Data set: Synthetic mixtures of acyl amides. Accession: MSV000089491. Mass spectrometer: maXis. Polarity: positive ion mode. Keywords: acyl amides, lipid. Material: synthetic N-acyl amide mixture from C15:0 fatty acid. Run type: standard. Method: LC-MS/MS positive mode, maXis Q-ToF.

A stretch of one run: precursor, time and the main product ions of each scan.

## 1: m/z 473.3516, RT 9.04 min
strong (>30%): 473.3462
medium (5-30%): 124.0458 181.0844 197.0814 471.3274

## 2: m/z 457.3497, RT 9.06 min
strong (>30%): 457.3508
weak (<5%): 109.0990 121.0643 123.0437 137.0545 223.0943 225.0701 265.1499 455.2299

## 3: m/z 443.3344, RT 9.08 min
strong (>30%): 443.3341
medium (5-30%): 181.0827 441.3190
weak (<5%): 81.0726 109.0639 123.0416 123.0791 137.0601 153.0512 209.0774 441.2089

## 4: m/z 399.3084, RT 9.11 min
strong (>30%): 399.3108
medium (5-30%): 123.0419 123.0822 159.0808 209.0791 265.1542 271.1194 397.2963
weak (<5%): 207.1007

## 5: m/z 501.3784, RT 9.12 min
strong (>30%): 501.3783
medium (5-30%): 123.0416 251.1279 499.2861 499.3635
weak (<5%): 95.0865 149.0981 179.0683 179.0960 181.0867 195.1021 197.0726 249.1098 253.1432 383.1687

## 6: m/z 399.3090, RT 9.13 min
strong (>30%): 399.3094
medium (5-30%): 107.0834 123.0405 123.0805 163.0738 181.0828 267.1204 397.2928

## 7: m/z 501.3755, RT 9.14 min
strong (>30%): 501.3752
medium (5-30%): 123.0438 137.0596 177.0890 181.0811 237.1101 297.1388 499.3645
weak (<5%): 121.0653 163.0749 169.0482 193.0833 209.0782 251.1241 283.1144 337.1985 369.1880

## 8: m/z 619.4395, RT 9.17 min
strong (>30%): 540.0063 619.4387
medium (5-30%): 123.0442 123.0796 279.1221 329.9547 352.9377 393.9706 413.9840 415.9751 455.9915 475.9951 477.9903 558.0128 617.4201 617.4658
weak (<5%): 251.1279 289.9487

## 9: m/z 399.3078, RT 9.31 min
strong (>30%): 399.3086
medium (5-30%): 123.0413 209.0795
weak (<5%): 139.0744 165.0553 179.0643 397.2632 397.3408

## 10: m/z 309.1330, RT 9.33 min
strong (>30%): 242.2508 309.1319
medium (5-30%): 102.0934 123.0430 123.0815 172.1688 181.0904 221.1125 249.1120 307.1510

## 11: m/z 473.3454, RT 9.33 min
strong (>30%): 473.3459
medium (5-30%): 209.0827
weak (<5%): 124.0539 135.0835 195.0984 197.0783 267.1153

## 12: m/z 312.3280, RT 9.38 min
strong (>30%): 242.2496 312.3268
medium (5-30%): 243.2535
weak (<5%): 102.0908 123.0805 181.0849 237.1130 253.1453 310.1676
